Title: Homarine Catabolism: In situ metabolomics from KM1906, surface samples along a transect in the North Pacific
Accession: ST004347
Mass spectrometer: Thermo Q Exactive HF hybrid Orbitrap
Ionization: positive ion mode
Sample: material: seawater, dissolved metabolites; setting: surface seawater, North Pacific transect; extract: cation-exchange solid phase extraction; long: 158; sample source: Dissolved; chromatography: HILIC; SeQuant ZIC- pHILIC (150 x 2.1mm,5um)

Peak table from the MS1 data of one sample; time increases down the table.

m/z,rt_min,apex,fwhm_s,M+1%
258.170,2.25,2.5e4,15,-
197.071,2.25,2.5e4,21,-
304.175,2.25,2.4e4,18,-
165.139,2.25,2.1e4,34,-
258.279,2.25,2.1e4,11,-
244.118,2.25,2.0e4,23,-
206.118,2.25,2.0e4,7,-
252.144,2.27,6.4e4,5,-
122.024,2.27,4.9e4,8,-
235.117,2.27,4.3e4,4,-
125.082,2.27,3.4e4,9,-
199.049,2.27,2.9e4,22,-
157.097,2.27,2.4e4,30,-
71.050,2.27,2.0e4,38,-
213.076,2.28,7.7e4,6,-
173.128,2.28,5.9e4,10,-
328.164,2.28,4.7e4,5,-
166.050,2.28,4.2e4,21,-
191.111,2.28,3.4e4,25,-
138.085,2.28,3.0e4,25,-
193.095,2.28,2.9e4,58,-
330.264,2.28,2.3e4,19,-
100.040,2.28,2.0e4,38,-
315.301,2.30,6.9e4,14,-
105.074,2.30,6.8e4,171,-
184.108,2.30,2.3e4,18,-
97.992,2.30,2.2e4,31,-
278.211,2.30,1.5e4,10,-
288.113,2.31,2.5e4,51,-
278.903,2.33,3.9e4,26,-
120.064,2.33,2.5e4,8,-
314.147,2.33,2.4e4,48,-
256.059,2.33,2.1e4,19,-
139.018,2.34,4.3e4,35,-
313.177,2.36,3.2e4,29,-
200.968,2.36,2.4e4,19,-
445.165,2.36,1.6e4,14,-
144.927,2.38,3.0e4,32,-
212.033,2.38,2.7e4,31,-
255.075,2.38,2.0e4,91,-
234.134,2.38,1.9e4,28,-
183.030,2.38,1.5e4,7,-
243.055,2.39,3.2e4,93,-
181.015,2.39,1.9e4,27,-
117.066,2.39,1.8e4,7,-
263.041,2.39,1.7e4,4,-
120.056,2.41,3.4e4,18,-
128.071,2.41,2.9e4,23,-
358.235,2.41,2.2e4,74,-
227.315,2.41,2.1e4,20,-
193.102,2.41,2.0e4,23,-
126.128,2.41,1.9e4,74,-
261.143,2.41,1.6e4,7,-
300.885,2.41,1.5e4,11,-
286.117,2.42,6.2e4,107,-
121.040,2.42,2.8e4,17,-
130.065,2.42,2.1e4,28,-
156.991,2.42,2.1e4,14,-
144.077,2.42,2.0e4,49,-
141.983,2.42,2.0e4,29,-
322.910,2.42,1.7e4,7,-
124.039,2.42,1.6e4,10,-
360.248,2.44,5.1e4,28,-
145.097,2.44,2.8e4,15,-
168.946,2.44,1.8e4,15,-
192.096,2.46,5.1e4,26,-
184.061,2.46,2.9e4,21,-
72.045,2.46,2.8e4,18,-
460.269,2.46,1.9e4,10,-
85.051,2.46,1.6e4,18,-
315.191,2.47,6.3e4,33,-
329.280,2.47,3.3e4,93,-
208.934,2.47,2.3e4,61,-
181.061,2.47,1.8e4,10,-
230.916,2.47,1.8e4,9,-
185.154,2.47,1.7e4,64,-
212.165,2.47,1.7e4,8,-
226.107,2.47,1.6e4,5,-
142.004,2.47,1.6e4,13,-
312.229,2.47,1.6e4,10,-
187.050,2.47,1.5e4,16,-
151.076,2.47,1.5e4,7,-
416.373,2.49,1.7e4,19,-
355.934,2.50,2.7e4,22,-
356.880,2.50,1.7e4,19,-
184.038,2.50,1.7e4,17,-
154.123,2.50,1.6e4,10,-
353.936,2.52,6.1e4,11,-
218.936,2.52,2.8e4,36,-
149.014,2.52,2.3e4,19,-
251.223,2.52,1.7e4,97,-
263.042,2.52,1.6e4,9,-
84.045,2.53,2.0e4,31,-
399.891,2.53,1.8e4,58,-
239.128,2.55,2.5e4,168,-
208.181,2.55,2.1e4,82,-
121.101,2.55,2.0e4,20,-
160.023,2.55,1.9e4,29,-
148.034,2.55,1.5e4,10,-
105.045,2.58,4.1e4,102,-
157.170,2.58,3.7e4,55,-
95.019,2.58,2.1e4,93,-
180.982,2.58,1.6e4,10,-
62.982,2.59,7.6e4,37,-
162.033,2.59,2.5e4,11,-
60.058,2.59,2.0e4,54,-
227.212,2.59,1.5e4,6,-
117.066,2.59,1.5e4,23,-
138.055,2.61,5.4e4,66,-
160.097,2.61,2.1e4,21,-
399.346,2.61,1.8e4,7,-
140.082,2.61,1.6e4,11,-
154.123,2.61,1.5e4,9,-
226.211,2.63,1.9e4,35,-
319.055,2.63,1.7e4,20,-
438.379,2.63,1.7e4,32,-
123.055,2.64,5.4e4,20,-
356.279,2.64,2.2e4,37,-
183.169,2.64,1.9e4,17,-
214.984,2.64,1.7e4,39,-
202.107,2.64,1.7e4,51,-
127.112,2.64,1.6e4,7,-
101.079,2.64,1.6e4,16,-
164.107,2.64,1.6e4,15,-
264.159,2.66,1.8e4,36,-
84.056,2.67,5.4e4,20,-
227.309,2.67,1.9e4,32,-
91.051,2.69,2.9e4,77,-
343.154,2.69,2.2e4,37,-
115.050,2.69,1.6e4,15,-
124.039,2.69,1.6e4,4,-
384.146,2.69,1.6e4,11,-
366.373,2.69,1.6e4,31,-
124.112,2.71,2.0e4,32,-
184.133,2.71,1.5e4,7,-
168.946,2.72,2.3e4,12,-
227.201,2.72,2.0e4,13,-
270.155,2.72,1.9e4,23,-
334.311,2.72,1.8e4,30,-
342.107,2.74,4.0e4,78,-
124.097,2.74,3.1e4,17,-
66.035,2.74,2.5e4,38,-
493.328,2.74,2.1e4,41,-
150.128,2.74,1.8e4,33,-
497.969,2.74,1.6e4,20,-
68.050,2.75,2.2e4,145,-
284.295,2.75,1.9e4,7,-
98.043,2.77,3.0e4,18,-
322.910,2.77,2.3e4,118,-
248.186,2.77,1.5e4,19,-
233.186,2.78,2.8e4,33,-
97.048,2.78,2.2e4,18,-
151.112,2.78,2.2e4,134,-
230.085,2.78,1.6e4,50,-
75.094,2.80,2.2e4,119,-
149.117,2.80,1.9e4,57,-
211.096,2.80,1.7e4,17,-
123.081,2.82,1.7e4,9,-
125.060,2.82,1.5e4,19,-
384.146,2.86,1.9e4,17,-
209.154,2.86,1.6e4,28,-
167.082,2.86,1.5e4,9,-
474.894,2.88,3.5e4,66,-
216.066,2.89,6.6e4,25,-
262.144,2.89,1.8e4,49,-
194.997,2.89,1.7e4,37,-
460.270,2.89,1.5e4,21,-
335.978,2.91,4.5e4,18,-
104.107,2.91,1.7e4,79,-
133.064,2.91,1.7e4,6,-
148.097,2.91,1.7e4,31,-
428.276,2.91,1.6e4,35,-
153.057,2.92,1.8e4,13,-
521.359,2.92,1.7e4,48,-
416.373,2.92,1.6e4,18,-
212.165,2.92,1.5e4,7,-
145.986,2.92,1.5e4,13,-
400.887,2.94,7.0e4,150,-
396.916,2.94,3.7e4,53,-
294.952,2.96,6.8e4,154,-
382.877,2.96,2.2e4,70,-
218.211,2.96,1.9e4,33,-
319.055,2.96,1.6e4,13,-
268.154,2.96,1.6e4,13,-
195.076,2.96,1.4e4,6,-
184.038,2.97,1.7e4,27,-
216.123,2.99,1.6e4,8,-
111.067,3.02,3.8e4,20,-
120.081,3.02,2.6e4,10,-
150.128,3.02,2.0e4,17,-
73.040,3.02,1.8e4,25,-
108.045,3.02,1.7e4,21,-
84.045,3.02,1.6e4,14,-
111.056,3.03,6.9e4,122,-
96.056,3.03,6.2e4,10,-
120.056,3.03,5.6e4,32,-
85.051,3.03,4.7e4,10,-
69.045,3.03,4.4e4,21,-
107.061,3.03,4.2e4,10,-
110.072,3.03,4.0e4,24,-
106.065,3.03,2.9e4,15,-
144.081,3.03,2.5e4,23,-
97.051,3.03,2.5e4,11,-
113.046,3.03,1.9e4,12,-
128.144,3.03,1.8e4,35,-
134.096,3.03,1.8e4,29,-
425.267,3.03,1.7e4,41,-
114.128,3.03,1.6e4,17,-
111.044,3.03,1.6e4,14,-
105.070,3.03,1.6e4,51,-
339.088,3.05,2.5e4,110,-
84.081,3.05,2.2e4,22,-
130.065,3.05,1.7e4,64,-
115.087,3.05,1.6e4,7,-
160.023,3.06,2.0e4,35,-
288.253,3.06,1.7e4,29,-
150.091,3.06,1.7e4,35,-
158.096,3.08,2.3e4,64,-
383.114,3.08,1.8e4,6,-
198.149,3.08,1.7e4,54,-
131.162,3.08,1.6e4,51,-
140.071,3.08,1.6e4,21,-
313.996,3.09,5.2e4,135,-
173.129,3.09,1.9e4,5,-
153.066,3.09,1.6e4,52,-
230.175,3.09,1.6e4,9,-
208.170,3.11,1.9e4,96,-
175.054,3.11,1.6e4,10,-
216.095,3.13,4.0e4,170,-
172.153,3.13,3.3e4,61,-
153.127,3.13,1.9e4,23,-
121.101,3.13,1.6e4,22,-
140.011,3.13,1.5e4,30,-
170.154,3.14,1.7e4,102,-
140.082,3.14,1.6e4,93,-
225.123,3.14,1.5e4,15,-
71.050,3.20,2.3e4,51,-
104.037,3.20,1.9e4,21,-
164.971,3.20,1.5e4,12,-
278.211,3.22,1.5e4,24,-
149.014,3.22,1.5e4,12,-
482.405,3.25,1.7e4,65,-
123.092,3.25,1.5e4,6,-
318.300,3.25,1.5e4,5,-
86.084,3.25,1.5e4,36,-
167.082,3.28,1.7e4,28,-
179.970,3.30,1.8e4,12,-
100.040,3.30,1.5e4,30,-
164.107,3.31,1.6e4,15,-
343.154,3.31,1.5e4,22,-
288.253,3.31,1.5e4,9,-
113.071,3.33,3.5e4,29,-
709.515,3.33,2.0e4,72,-
316.188,3.33,1.6e4,29,-
122.024,3.33,1.6e4,11,-
89.060,3.34,2.1e4,20,-
141.066,3.34,1.8e4,76,-
142.004,3.34,1.6e4,26,-
227.307,3.36,1.6e4,13,-
140.034,3.41,2.2e4,22,-
149.117,3.41,2.0e4,88,-
437.345,3.41,1.8e4,23,-
189.148,3.41,1.5e4,12,-
117.066,3.41,1.5e4,35,-
371.327,3.44,1.6e4,16,-
152.071,3.45,2.6e4,42,-
216.123,3.45,1.5e4,5,-
428.276,3.45,1.5e4,17,-
192.138,3.48,1.6e4,12,-
460.270,3.48,1.5e4,33,-
230.065,3.48,1.5e4,23,-
128.082,3.50,2.1e4,35,-
248.185,3.50,1.6e4,52,-
330.264,3.50,1.5e4,10,-
84.058,3.52,2.8e4,86,-
173.128,3.52,1.8e4,22,-
109.065,3.52,1.6e4,22,-
212.165,3.52,1.6e4,48,-
264.160,3.52,1.5e4,26,-
121.040,3.53,3.5e4,35,-
150.113,3.58,4.9e4,32,-
117.102,3.58,2.4e4,82,-
334.310,3.58,2.0e4,28,-
227.200,3.59,2.0e4,44,-
394.353,3.59,1.7e4,22,-
186.149,3.59,1.6e4,78,-
233.186,3.61,2.1e4,22,-
381.384,3.63,1.9e4,33,-
681.484,3.63,1.6e4,9,-
124.112,3.64,1.8e4,43,-
230.065,3.64,1.5e4,29,-
350.326,3.66,1.9e4,53,-
89.060,3.66,1.7e4,77,-
246.134,3.67,2.5e4,35,-
382.130,3.67,2.4e4,35,-
195.076,3.67,1.7e4,42,-
358.234,3.67,1.6e4,9,-
189.148,3.67,1.5e4,11,-
102.055,3.69,1.8e4,13,-
101.079,3.69,1.6e4,40,-
98.060,3.70,5.8e4,25,-
84.045,3.70,2.0e4,33,-
139.062,3.72,2.0e4,23,-
211.097,3.72,1.8e4,27,-
108.045,3.73,1.7e4,7,-
111.044,3.75,2.5e4,17,-
145.097,3.75,2.0e4,68,-
344.299,3.75,1.6e4,14,-
228.123,3.75,1.6e4,32,-
159.999,3.78,3.9e4,20,-
161.005,3.80,7.5e4,21,-
72.045,3.80,2.1e4,26,-
259.169,3.80,1.6e4,6,-
185.117,3.80,1.5e4,41,-
391.961,3.81,2.8e4,82,-
117.041,3.81,2.2e4,20,-
428.276,3.81,1.9e4,80,-
162.055,3.81,1.7e4,25,-
184.083,3.81,1.7e4,13,-
164.971,3.81,1.6e4,12,-
154.134,3.81,1.5e4,16,-
231.251,3.81,1.5e4,19,-
241.003,3.81,1.5e4,7,-
117.111,3.83,2.4e4,173,-
157.086,3.83,1.5e4,60,-
182.118,3.84,2.9e4,19,-
200.968,3.84,1.7e4,42,-
100.040,3.84,1.7e4,45,-
394.353,3.84,1.6e4,7,-
104.037,3.84,1.5e4,28,-
65.027,3.84,1.5e4,9,-
552.871,3.86,2.5e4,32,-
180.066,3.86,1.9e4,39,-
264.159,3.86,1.7e4,27,-
222.112,3.89,1.6e4,58,-
230.085,3.91,1.6e4,13,-
183.169,3.92,2.1e4,147,-
164.107,3.92,1.5e4,22,-
202.217,3.94,1.6e4,23,-
109.065,3.95,1.5e4,14,-
338.056,3.98,3.8e4,11,-
383.114,3.98,1.9e4,10,-
316.285,3.98,1.7e4,42,-
681.483,3.98,1.5e4,5,-
259.169,3.98,1.4e4,7,-
84.045,4.00,1.8e4,16,-
106.053,4.01,3.3e4,57,-
71.050,4.01,1.6e4,9,-
469.939,4.01,1.6e4,44,-
208.181,4.01,1.6e4,54,-
198.149,4.01,1.5e4,37,-
140.045,4.03,6.1e4,22,-
106.065,4.03,1.9e4,13,-
371.327,4.03,1.8e4,27,-
302.305,4.03,1.6e4,23,-
108.045,4.05,1.5e4,21,-
113.035,4.06,2.5e4,30,-
150.085,4.06,2.2e4,44,-
225.134,4.06,2.1e4,159,-
121.101,4.06,1.8e4,19,-
105.070,4.06,1.7e4,14,-
115.087,4.08,2.9e4,36,-
126.128,4.08,1.7e4,18,-
319.055,4.09,1.7e4,23,-
139.075,4.09,1.7e4,73,-
251.223,4.09,1.7e4,19,-
173.128,4.09,1.6e4,70,-
212.165,4.09,1.5e4,16,-
153.077,4.11,1.8e4,57,-
138.091,4.11,1.6e4,40,-
533.280,4.11,1.4e4,8,-
170.045,4.14,3.1e4,18,-
166.080,4.16,2.0e4,27,-
150.128,4.16,1.5e4,36,-
196.091,4.17,2.0e4,35,-
73.040,4.17,1.7e4,31,-
521.359,4.17,1.7e4,31,-
158.096,4.17,1.6e4,46,-
153.127,4.17,1.6e4,33,-
183.149,4.19,2.5e4,7,-
552.871,4.20,2.1e4,8,-
117.066,4.20,1.9e4,47,-
102.067,4.20,1.8e4,23,-
192.123,4.22,1.7e4,28,-
142.004,4.22,1.6e4,30,-
198.112,4.22,1.6e4,19,-
212.033,4.23,2.0e4,93,-
209.102,4.23,1.5e4,43,-
130.065,4.25,1.8e4,52,-
248.186,4.25,1.4e4,8,-
209.154,4.26,1.6e4,19,-
139.050,4.28,5.5e4,32,-
112.051,4.28,3.5e4,54,-
304.248,4.28,2.2e4,86,-
140.034,4.28,1.9e4,27,-
425.267,4.28,1.7e4,61,-
318.300,4.28,1.6e4,76,-
189.148,4.28,1.6e4,38,-
337.330,4.28,1.5e4,13,-
244.263,4.30,2.9e4,49,-
